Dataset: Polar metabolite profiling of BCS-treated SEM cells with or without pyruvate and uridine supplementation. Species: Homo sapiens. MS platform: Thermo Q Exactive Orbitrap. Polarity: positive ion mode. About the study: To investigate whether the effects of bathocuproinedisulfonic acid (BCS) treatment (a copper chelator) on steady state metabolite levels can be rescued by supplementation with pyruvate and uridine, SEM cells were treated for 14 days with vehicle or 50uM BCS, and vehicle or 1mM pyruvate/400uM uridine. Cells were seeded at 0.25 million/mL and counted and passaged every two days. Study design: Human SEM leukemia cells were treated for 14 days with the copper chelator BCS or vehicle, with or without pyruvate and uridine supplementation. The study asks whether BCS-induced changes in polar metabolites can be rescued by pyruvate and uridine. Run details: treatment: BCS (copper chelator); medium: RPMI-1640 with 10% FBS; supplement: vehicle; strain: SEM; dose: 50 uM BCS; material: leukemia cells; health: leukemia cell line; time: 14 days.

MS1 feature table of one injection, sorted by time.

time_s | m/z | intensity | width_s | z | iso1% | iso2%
285 | 369.000 | 1.2e5 | 26 | - | - | -
285 | 139.123 | 1.1e5 | 10 | - | - | -
285 | 569.170 | 9.5e4 | 28 | - | - | -
285 | 344.226 | 9.2e4 | 10 | - | - | -
285 | 198.149 | 8.5e4 | 12 | - | - | -
285 | 732.548 | 6.9e4 | 12 | - | - | -
285 | 138.091 | 6.7e4 | 50 | - | - | -
285 | 313.174 | 6.3e4 | 18 | - | - | -
285 | 328.109 | 6.2e4 | 57 | - | - | -
285 | 212.149 | 6.2e4 | 23 | - | - | -
285 | 200.128 | 5.7e4 | 29 | - | - | -
285 | 235.153 | 5.3e4 | 31 | - | - | -
285 | 326.252 | 4.8e4 | 23 | - | - | -
285 | 152.070 | 4.8e4 | 18 | - | - | -
285 | 159.113 | 4.6e4 | 51 | - | - | -
285 | 253.154 | 4.4e4 | 38 | - | - | -
285 | 294.115 | 4.4e4 | 34 | - | - | -
285 | 177.112 | 4.3e4 | 20 | - | - | -
286 | 88.075 | 6.1e5 | 32 | - | - | -
286 | 111.091 | 5.8e5 | 6 | - | - | -
286 | 315.121 | 5.1e5 | 7 | - | - | -
286 | 474.007 | 3.8e5 | 7 | - | - | -
286 | 442.035 | 3.8e5 | 6 | - | - | -
286 | 289.091 | 3.6e5 | 9 | - | - | -
286 | 166.097 | 2.7e5 | 4 | - | - | -
286 | 127.039 | 2.4e5 | 6 | - | - | -
286 | 398.974 | 2.0e5 | 10 | - | - | -
286 | 309.126 | 1.3e5 | 9 | - | - | -
286 | 396.959 | 1.2e5 | 29 | - | - | -
286 | 245.193 | 7.3e4 | 23 | - | - | -
286 | 164.143 | 7.1e4 | 26 | - | - | -
286 | 459.973 | 6.7e4 | 81 | - | - | -
286 | 219.056 | 6.4e4 | 19 | - | - | -
286 | 388.251 | 5.9e4 | 12 | - | - | -
286 | 787.595 | 5.6e4 | 12 | - | - | -
286 | 283.174 | 5.4e4 | 40 | - | - | -
286 | 400.253 | 5.2e4 | 20 | - | - | -
286 | 354.335 | 4.9e4 | 35 | - | - | -
286 | 188.128 | 4.7e4 | 37 | - | - | -
286 | 186.149 | 4.4e4 | 35 | - | - | -
286 | 276.195 | 4.3e4 | 48 | - | - | -
286 | 216.195 | 4.3e4 | 12 | - | - | -
286 | 418.946 | 4.3e4 | 31 | - | - | -
286 | 482.403 | 4.2e4 | 12 | - | - | -
286 | 394.015 | 4.0e4 | 16 | - | - | -
288 | 158.117 | 2.9e5 | 19 | - | - | -
288 | 241.154 | 2.6e5 | 23 | - | - | -
288 | 184.006 | 1.8e5 | 97 | - | - | -
288 | 584.019 | 4.5e4 | 15 | - | - | -
288 | 287.221 | 4.3e4 | 18 | - | - | -
288 | 202.017 | 4.2e4 | 20 | - | - | -
289 | 193.083 | 1.5e5 | 18 | - | - | -
289 | 159.076 | 8.9e4 | 18 | - | - | -
291 | 125.071 | 2.1e5 | 18 | - | - | -
291 | 211.096 | 4.9e4 | 31 | - | - | -
292 | 179.127 | 4.4e4 | 19 | - | - | -
293 | 415.035 | 1.4e5 | 28 | - | - | -
293 | 292.073 | 4.3e4 | 10 | - | - | -
293 | 294.053 | 4.1e4 | 10 | - | - | -
293 | 160.096 | 4.1e4 | 10 | - | - | -
295 | 202.107 | 1.5e5 | 76 | - | - | -
295 | 381.990 | 8.7e4 | 38 | - | - | -
295 | 229.154 | 7.3e4 | 28 | - | - | -
295 | 152.070 | 5.1e4 | 18 | - | - | -
296 | 83.060 | 2.0e5 | 4 | - | - | -
296 | 611.179 | 6.5e4 | 160 | - | - | -
296 | 377.165 | 4.6e4 | 34 | - | - | -
296 | 281.139 | 4.4e4 | 12 | - | - | -
298 | 414.228 | 1.6e5 | 28 | - | - | -
298 | 125.096 | 5.2e4 | 29 | - | - | -
298 | 101.071 | 4.8e4 | 42 | - | - | -
299 | 582.022 | 9.1e4 | 75 | - | - | -
299 | 124.087 | 8.4e4 | 32 | - | - | -
299 | 166.077 | 6.5e4 | 9 | - | - | -
299 | 276.180 | 5.2e4 | 15 | - | - | -
299 | 84.044 | 5.2e4 | 18 | - | - | -
301 | 176.105 | 1.7e5 | 9 | - | - | -
301 | 175.116 | 1.0e5 | 19 | - | - | -
301 | 870.938 | 5.9e4 | 92 | - | - | -
301 | 215.138 | 5.5e4 | 35 | - | - | -
301 | 330.006 | 5.3e4 | 73 | - | - | -
301 | 94.065 | 4.7e4 | 28 | - | - | -
301 | 191.027 | 4.1e4 | 10 | - | - | -
302 | 231.097 | 4.2e5 | 29 | - | - | -
302 | 89.996 | 4.0e5 | 48 | - | - | -
302 | 131.049 | 1.5e5 | 16 | - | - | -
302 | 201.087 | 1.2e5 | 42 | - | - | -
302 | 413.942 | 9.3e4 | 22 | - | - | -
302 | 382.015 | 5.4e4 | 18 | - | - | -
302 | 142.122 | 4.8e4 | 22 | - | - | -
302 | 83.085 | 4.3e4 | 13 | - | - | -
304 | 157.170 | 1.6e5 | 19 | - | - | -
304 | 118.065 | 1.6e5 | 20 | - | - | -
304 | 103.054 | 1.1e5 | 19 | - | - | -
304 | 114.072 | 7.5e4 | 19 | - | - | -
304 | 685.196 | 5.9e4 | 19 | - | - | -
304 | 452.321 | 5.7e4 | 45 | - | - | -
304 | 152.107 | 5.4e4 | 22 | - | - | -
304 | 207.112 | 4.1e4 | 22 | - | - | -
305 | 111.081 | 3.8e5 | 12 | - | - | -
